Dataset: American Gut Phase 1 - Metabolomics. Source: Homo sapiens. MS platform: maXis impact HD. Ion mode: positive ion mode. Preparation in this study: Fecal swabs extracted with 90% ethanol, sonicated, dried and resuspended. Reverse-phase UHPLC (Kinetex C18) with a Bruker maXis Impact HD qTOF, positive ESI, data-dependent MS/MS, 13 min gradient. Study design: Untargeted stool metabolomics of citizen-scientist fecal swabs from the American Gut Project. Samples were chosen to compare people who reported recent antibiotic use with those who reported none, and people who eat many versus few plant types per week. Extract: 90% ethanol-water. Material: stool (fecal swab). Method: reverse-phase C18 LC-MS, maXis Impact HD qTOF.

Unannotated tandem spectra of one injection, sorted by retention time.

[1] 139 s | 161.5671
	87.0450; 15
	100.9937; 8
	103.9874; 13
	116.0547; 13
	126.0440; 95
	139.0539; 40
	144.0790; 16
	148.0571; 100
	149.0641; 12
	151.0258; 13
	154.9443; 9
	155.0259; 18

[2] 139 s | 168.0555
	84.9596; 9
	89.0662; 6
	100.0289; 6
	100.9920; 6
	102.9713; 6
	118.0636; 6
	132.9799; 5
	133.0168; 5
	139.0515; 21
	144.9604; 4
	146.0397; 5
	148.0559; 6
	150.0531; 4
	150.9917; 7
	151.1014; 6
	155.0452; 11
	159.0354; 4
	168.0548; 100

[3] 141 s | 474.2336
	86.0951; 8
	123.1169; 8
	141.0550; 5
	149.0630; 12
	157.0646; 7
	160.0808; 10
	162.0897; 9
	172.0786; 12
	190.0849; 33
	191.0902; 10
	203.0599; 6
	205.0154; 9
	207.0702; 5
	208.0967; 18
	209.0080; 9
	214.0810; 6
	236.0897; 29
	269.0357; 8
	272.0174; 10
	279.0017; 8
	305.1319; 6
	331.0773; 6
	337.2074; 9
	342.0278; 10
	342.0871; 10
	344.1448; 7
	345.1140; 6
	361.1920; 6
	388.1512; 6
	393.2150; 26
	406.2054; 5
	428.2263; 12
	429.2308; 6
	443.1678; 10
	457.1760; 7
	474.2308; 100

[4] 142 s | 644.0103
	125.0629; 8
	155.0500; 8
	235.0483; 8
	327.2079; 10
	332.3395; 7
	360.9660; 7
	366.9998; 6
	372.2101; 8
	382.9191; 8
	383.0956; 7
	409.9749; 7
	415.1503; 6
	418.9736; 12
	436.0819; 12
	459.0323; 7
	468.1902; 8
	500.6032; 13
	509.0817; 7
	511.1337; 9
	515.1099; 7
	520.0221; 7
	532.1232; 7
	545.0665; 8
	550.1596; 13
	555.1920; 9
	577.1988; 7
	590.3189; 10
	602.0213; 12
	605.2225; 8
	605.3346; 8
	623.0286; 8
	623.3085; 9
	641.0092; 8
	641.3013; 12
	641.4973; 17
	644.0049; 100

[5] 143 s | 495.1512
	197.0817; 3
	226.1819; 2
	239.0887; 3
	241.0365; 2
	241.1008; 2
	241.8772; 2
	243.1137; 3
	258.0555; 2
	276.1599; 3
	278.0689; 4
	287.0476; 2
	306.0983; 2
	316.8781; 3
	363.1376; 3
	369.0852; 3
	375.2058; 2
	383.1271; 4
	395.2135; 3
	397.1183; 4
	397.1793; 2
	397.2715; 3
	399.2399; 3
	412.0718; 3
	415.1863; 2
	415.8969; 3
	450.2029; 5
	450.9671; 2
	457.0900; 3
	464.1997; 2
	475.0212; 3
	480.1490; 3
	483.2903; 4
	492.1375; 2
	493.1388; 8
	493.1795; 3
	495.1502; 100

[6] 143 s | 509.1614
	91.0516; 8
	135.0211; 5
	147.0438; 7
	203.0894; 8
	211.0589; 6
	223.0906; 7
	226.0847; 5
	239.0607; 6
	239.0894; 8
	239.1447; 6
	261.0013; 5
	265.0438; 8
	271.0553; 6
	283.1145; 6
	287.1459; 5
	299.0498; 4
	301.1281; 4
	306.0385; 8
	317.1041; 5
	327.1477; 7
	337.0940; 7
	348.1943; 7
	349.1878; 9
	387.2052; 7
	397.1138; 5
	397.2001; 6
	401.0918; 6
	415.0880; 6
	429.1759; 9
	430.2142; 8
	435.1814; 6
	467.1725; 5
	482.9050; 5
	493.1231; 4
	504.1452; 6
	509.1669; 100

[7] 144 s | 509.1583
	124.9983; 37
	158.1140; 28
	165.0329; 37
	169.0804; 38
	184.0571; 30
	195.0593; 65
	198.0874; 42
	223.0281; 31
	228.0622; 69
	228.0996; 31
	231.0716; 42
	239.7274; 27
	247.0037; 31
	248.0362; 44
	254.1203; 30
	259.0559; 31
	269.1648; 44
	285.1296; 30
	320.0345; 31
	323.0814; 46
	347.1426; 35
	359.0728; 31
	359.0997; 28
	359.8195; 44
	383.8037; 35
	413.6516; 45
	419.0944; 35
	429.1737; 85
	452.6757; 49
	454.1550; 27
	479.6811; 56
	493.2018; 28
	506.2023; 30
	507.1079; 70
	507.1537; 100
	507.2502; 37

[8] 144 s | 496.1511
	89.0587; 15
	98.9822; 11
	122.0989; 14
	142.9362; 29
	151.0312; 11
	156.0774; 10
	172.0908; 9
	173.0813; 17
	177.1031; 11
	191.0828; 9
	193.9325; 15
	202.9961; 13
	239.0882; 9
	244.0160; 13
	256.0624; 14
	265.1003; 15
	272.0571; 10
	276.8123; 8
	281.0440; 8
	293.1036; 9
	305.1623; 10
	305.1853; 12
	309.1281; 13
	319.0270; 10
	327.1512; 11
	352.1140; 11
	375.1993; 72
	381.2219; 12
	415.1919; 14
	428.1600; 14
	434.1166; 11
	445.3919; 18
	493.1324; 9
	493.1768; 12
	493.7283; 9
	496.1533; 100

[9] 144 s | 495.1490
	124.9990; 3
	151.0350; 2
	167.0002; 3
	172.1190; 3
	203.0312; 3
	213.0459; 3
	216.1203; 3
	234.8505; 2
	245.0164; 3
	274.8809; 3
	301.0351; 2
	306.9613; 4
	311.8991; 3
	347.1740; 4
	363.1547; 2
	368.1416; 2
	371.1119; 2
	375.1947; 8
	376.2073; 2
	390.1628; 2
	393.1999; 3
	399.1404; 2
	413.0490; 3
	415.9457; 2
	437.2678; 2
	444.0154; 5
	475.1533; 3
	491.9365; 3
	493.1844; 4
	495.1468; 100

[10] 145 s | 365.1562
	363.1633; 100
	365.1597; 35

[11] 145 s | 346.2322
	87.0435; 2
	89.0601; 50
	90.0641; 4
	133.0863; 49
	134.0908; 6
	177.1127; 16
	178.1153; 2
	221.1381; 6
	239.1498; 4
	283.1766; 5
	327.2022; 100
	328.2047; 25
	329.2043; 3
	344.2302; 9

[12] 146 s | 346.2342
	89.0602; 45
	90.0632; 3
	133.0863; 47
	134.0906; 4
	177.1133; 21
	178.1153; 2
	221.1390; 3
	239.1498; 3
	283.1760; 3
	327.2016; 100
	328.2057; 31
	329.2081; 6
	344.2284; 6

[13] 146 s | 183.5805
	97.9679; 10
	100.9893; 9
	113.0345; 8
	116.9706; 7
	126.0438; 29
	126.0854; 5
	131.9748; 8
	135.0513; 6
	139.0536; 48
	140.0540; 9
	141.9653; 7
	145.0179; 25
	148.0248; 8
	148.0574; 44
	159.9685; 41
	161.0644; 100
	161.1050; 5
	163.0303; 45
	167.1086; 5
	168.0797; 6
	174.0750; 6
	178.9857; 8
	181.0405; 16
	181.2267; 8

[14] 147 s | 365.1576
	305.1582; 12
	306.1594; 3
	363.1633; 100
	365.1601; 21

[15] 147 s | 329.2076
	87.0447; 3
	89.0602; 100
	90.0637; 8
	107.0711; 2
	131.0711; 2
	133.0867; 100
	134.0892; 10
	177.1120; 39
	178.1183; 4
	195.1216; 4
	221.1394; 8
	239.1494; 6
	283.1753; 7
	284.1776; 3
	327.2019; 97
	329.2079; 6

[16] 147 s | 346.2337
	89.0602; 44
	90.0633; 3
	133.0864; 47
	134.0896; 3
	177.1129; 18
	221.1395; 4
	239.1480; 3
	283.1746; 5
	327.2017; 100
	328.2054; 32
	329.2078; 6
	344.2278; 7

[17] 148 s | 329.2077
	87.0428; 3
	89.0605; 91
	90.0640; 6
	131.0706; 3
	133.0861; 100
	134.0905; 11
	177.1123; 37
	178.1196; 3
	195.1219; 4
	221.1377; 6
	239.1497; 7
	283.1759; 5
	327.1543; 2
	327.2018; 92
	329.2035; 2

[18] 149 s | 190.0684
	83.9783; 6
	84.0799; 9
	100.0284; 8
	121.0581; 4
	126.0441; 7
	135.0463; 6
	139.0528; 26
	150.8165; 8
	161.0665; 28
	166.1387; 11
	167.0385; 12
	168.0539; 14
	169.0032; 8
	177.0365; 5
	181.0338; 7
	186.2316; 8
	190.0682; 100

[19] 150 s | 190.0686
	115.0752; 7
	117.0398; 5
	121.9632; 10
	126.0340; 7
	129.0899; 4
	130.0484; 6
	138.9809; 8
	139.0524; 23
	148.9894; 9
	161.0667; 23
	161.1016; 10
	165.9848; 4
	166.9841; 7
	167.9751; 4
	190.0682; 100

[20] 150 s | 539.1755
	125.0060; 3
	156.0715; 2
	243.0524; 2
	244.9239; 2
	265.1117; 2
	300.8937; 2
	309.1310; 1
	327.1023; 2
	328.1010; 2
	336.1371; 1
	351.1301; 2
	372.0452; 2
	377.2574; 2
	390.1624; 2
	409.0449; 2
	409.0951; 2
	410.8170; 1
	412.8061; 1
	419.2254; 12
	420.2328; 4
	429.1302; 2
	437.2364; 3
	438.2422; 2
	439.2380; 7
	443.0984; 2
	461.2196; 3
	479.0460; 1
	482.9980; 2
	497.1550; 2
	503.2329; 2
	524.2550; 2
	536.2426; 1
	537.1491; 3
	537.2096; 3
	537.2712; 1
	539.1768; 100

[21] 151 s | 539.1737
	95.0495; 2
	103.0377; 2
	124.9976; 2
	133.0884; 4
	136.0836; 2
	142.9353; 2
	177.0879; 2
	187.0352; 2
	213.1178; 2
	215.0926; 2
	222.1535; 2
	246.8538; 2
	277.0970; 2
	277.1255; 2
	282.2001; 3
	315.1500; 2
	332.0742; 2
	349.0245; 2
	362.2232; 3
	369.0694; 2
	376.4065; 2
	385.0299; 2
	400.0388; 2
	407.0955; 2
	419.2243; 14
	428.3307; 2
	437.2315; 6
	438.2501; 2
	439.2422; 4
	440.2445; 2
	450.3117; 2
	459.2053; 2
	483.5596; 2
	530.9628; 2
	537.1888; 3
	539.1758; 100

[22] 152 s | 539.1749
	188.0886; 5
	285.0497; 5
	287.1418; 4
	293.0239; 4
	297.0161; 4
	331.1328; 6
	345.1913; 5
	350.1010; 5
	365.0832; 4
	375.1935; 5
	419.2274; 9
	420.2768; 6
	421.1835; 4
	433.1653; 6
	439.2420; 5
	450.8654; 5
	458.9491; 6
	460.2437; 5
	473.5676; 6
	478.8143; 7
	485.1309; 7
	497.0785; 5
	509.2179; 5
	519.0903; 6
	523.2361; 8
	535.5778; 4
	536.7484; 4
	537.1535; 5
	539.1763; 100

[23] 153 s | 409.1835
	407.1177; 3
	407.1895; 100
	409.1851; 63

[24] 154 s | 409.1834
	407.1883; 100
	409.1846; 86

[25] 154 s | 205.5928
	79.0531; 7
	104.0640; 6
	124.9892; 5
	126.0459; 16
	133.0875; 5
	137.0149; 5
	139.0523; 20
	140.0512; 5
	145.0197; 29
	148.0561; 15
	149.0947; 5
	152.0610; 13
	161.0658; 83
	162.0667; 8
	163.0279; 37
	170.0167; 4
	174.0758; 7
	181.0463; 8
	183.0778; 100
	184.0794; 5
	185.0764; 14
	187.0238; 5
	189.0459; 16
	191.0376; 5
	199.7631; 6

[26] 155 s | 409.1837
	349.1842; 8
	350.1876; 2
	407.1895; 100
	409.1842; 37

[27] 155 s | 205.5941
	89.0607; 6
	104.0305; 7
	113.0362; 5
	119.0019; 4
	126.0424; 5
	128.0309; 7
	137.0392; 6
	138.0471; 7
	139.0525; 27
	143.0026; 6
	145.0186; 11
	148.0590; 6
	152.0592; 12
	158.9559; 8
	161.0140; 5
	161.0663; 100
	163.0275; 22
	163.0597; 7
	164.0348; 5
	181.0443; 4
	183.0542; 6
	183.0793; 87
	184.0816; 10
	189.0375; 6
	193.0351; 4
	194.0132; 6
	196.0872; 6
	204.0904; 12

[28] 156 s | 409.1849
	349.1838; 9
	407.1888; 100
	409.1868; 13

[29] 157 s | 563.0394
	124.0302; 2
	128.9704; 2
	147.1108; 2
	172.1192; 3
	241.0988; 2
	250.0096; 3
	257.0118; 2
	259.1085; 4
	270.1568; 4
	271.0258; 5
	292.9258; 2
	293.0136; 100
	293.1207; 5
	294.0177; 10
	295.0109; 5
	311.0188; 11
	377.9663; 3
	436.1298; 2
	481.1301; 2
	481.2621; 40
	482.2600; 8
	483.2635; 5

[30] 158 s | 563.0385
	84.0457; 3
	120.8676; 2
	144.9866; 3
	192.0766; 2
	293.0155; 100
	293.1030; 4
	294.0175; 15
	294.3457; 3
	295.0071; 2
	311.0216; 2
	312.1364; 2
	313.0039; 3
	363.0078; 3
	380.8492; 2
	481.2661; 51
	482.2683; 11
	483.2694; 3
	547.2355; 2
	557.1889; 3

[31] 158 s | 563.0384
	112.9882; 4
	133.0845; 6
	149.0625; 3
	151.0339; 4
	197.0535; 3
	208.0260; 3
	211.0374; 3
	223.0294; 3
	258.9572; 3
	271.0280; 8
	293.0149; 100
	294.0143; 11
	295.0094; 11
	310.9689; 3
	311.0287; 8
	311.2191; 5
	313.0137; 3
	346.9406; 3
	359.1806; 4
	363.0090; 3
	368.1845; 3
	393.2614; 4
	446.1242; 3
	481.1466; 3
	481.2581; 48
	482.2736; 19
	483.2658; 3
	526.2841; 4
	542.9824; 3
	549.2715; 5
	559.8571; 3
	560.2965; 3
	560.3363; 3
	561.2054; 3
	561.2687; 6
	561.3027; 3

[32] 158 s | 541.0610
	87.0428; 4
	89.0571; 4
	124.1107; 6
	128.0612; 4
	156.0115; 33
	158.0110; 5
	177.1154; 4
	185.0506; 4
	214.0554; 4
	236.1213; 4
	248.1359; 6
	261.1339; 4
	267.1789; 4
	269.1063; 5
	269.1303; 7
	271.0329; 100
	272.0373; 14
	273.0303; 4
	305.0780; 4
	329.0280; 4
	372.0971; 5
	372.1592; 6
	392.1776; 5
	395.1070; 4
	415.1450; 5
	424.2178; 4
	459.2798; 22
	460.2904; 6
	462.3197; 8
	502.0285; 4
	507.3215; 5
	524.1674; 5
	528.1172; 5
	535.1550; 6
	538.2226; 4
	539.2209; 8

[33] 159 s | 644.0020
	137.0582; 42
	156.0108; 47
	197.0620; 43
	211.0412; 35
	215.0986; 35
	226.9142; 42
	234.0944; 45
	248.9067; 43
	255.0779; 35
	257.1734; 55
	259.0275; 37
	281.1384; 42
	302.8030; 75
	339.0617; 50
	380.1221; 53
	398.4869; 42
	441.2146; 45
	459.0713; 45
	463.2489; 40
	475.1674; 40
	479.2286; 43
	494.9860; 37
	540.5262; 42
	546.3500; 37
	552.0115; 38
	552.5417; 53
	553.1230; 40
	582.9623; 68
	602.0156; 37
	626.2906; 40
	627.3057; 38
	641.0194; 67
	641.2285; 100
	642.1473; 48
	642.2402; 80
	642.4728; 38

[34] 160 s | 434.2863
	89.0603; 32
	90.0638; 2
	133.0867; 40
	134.0904; 2
	177.1128; 19
	221.1385; 6
	265.1650; 3
	309.1912; 2
	327.2030; 3
	371.2287; 3
	415.2540; 100
	416.2577; 25
	417.2608; 5
	432.2802; 32

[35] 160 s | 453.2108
	407.1964; 4
	451.2146; 100
	453.2104; 90

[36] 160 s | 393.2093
	120.0822; 8
	149.0301; 7
	155.0710; 5
	160.9581; 8
	162.0961; 6
	172.0759; 4
	178.1271; 7
	182.0412; 5
	196.0132; 6
	199.1662; 7
	213.1606; 5
	214.0248; 6
	217.1111; 4
	227.1048; 12
	229.1341; 5
	248.0494; 4
	252.9254; 7
	259.1037; 4
	269.1402; 5
	273.1320; 9
	305.9575; 4
	328.0833; 5
	329.1147; 5
	368.0888; 5
	370.1172; 7
	375.0487; 5
	376.1762; 4
	391.0017; 6
	391.1538; 5
	391.1938; 17
	393.2079; 100

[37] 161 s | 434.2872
	89.0603; 33
	133.0864; 36
	134.0903; 2
	177.1128; 20
	221.1389; 7
	265.1658; 3
	327.2011; 3
	371.2275; 4
	415.2543; 100
	416.2578; 24
	417.2614; 5
	432.2808; 33
	434.2865; 3

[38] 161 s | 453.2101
	407.1863; 2
	451.2160; 81
	453.2105; 100

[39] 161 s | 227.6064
	83.0869; 6
	103.0572; 7
	110.0375; 5
	120.0461; 5
	126.0448; 11
	139.0527; 6
	145.0192; 43
	146.0221; 5
	149.0894; 5
	152.8175; 10
	161.0145; 6
	161.0648; 66
	163.0291; 28
	163.0615; 5
	167.1140; 5
	174.0732; 16
	175.0275; 5
	175.0617; 6
	180.1033; 6
	181.0394; 28
	182.0746; 7
	183.0540; 7
	183.0783; 51
	189.0427; 19
	193.0344; 7
	193.0659; 7
	196.7821; 9
	205.0117; 6
	205.0924; 100
	206.0826; 9
	207.0529; 67
	208.0595; 6
	208.0990; 12
	209.1201; 9
	218.0952; 5
	225.0678; 6

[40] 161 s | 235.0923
	97.0277; 12
	107.0846; 7
	129.0690; 7
	130.9851; 12
	132.1721; 8
	133.0841; 7
	133.9629; 7
	138.0376; 8
	147.0377; 63
	147.9797; 7
	148.0386; 14
	152.0573; 8
	158.9700; 7
	160.0501; 46
	161.0681; 10
	169.0501; 10
	174.9917; 14
	179.0072; 14
	179.9956; 10
	181.0395; 8
	182.0605; 22
	190.0566; 12
	191.0708; 16
	194.9521; 11
	204.0732; 42
	205.0125; 14
	207.0300; 11
	216.0651; 7
	218.0720; 9
	221.0256; 8
	230.0266; 6
	231.0159; 8
	235.0895; 100
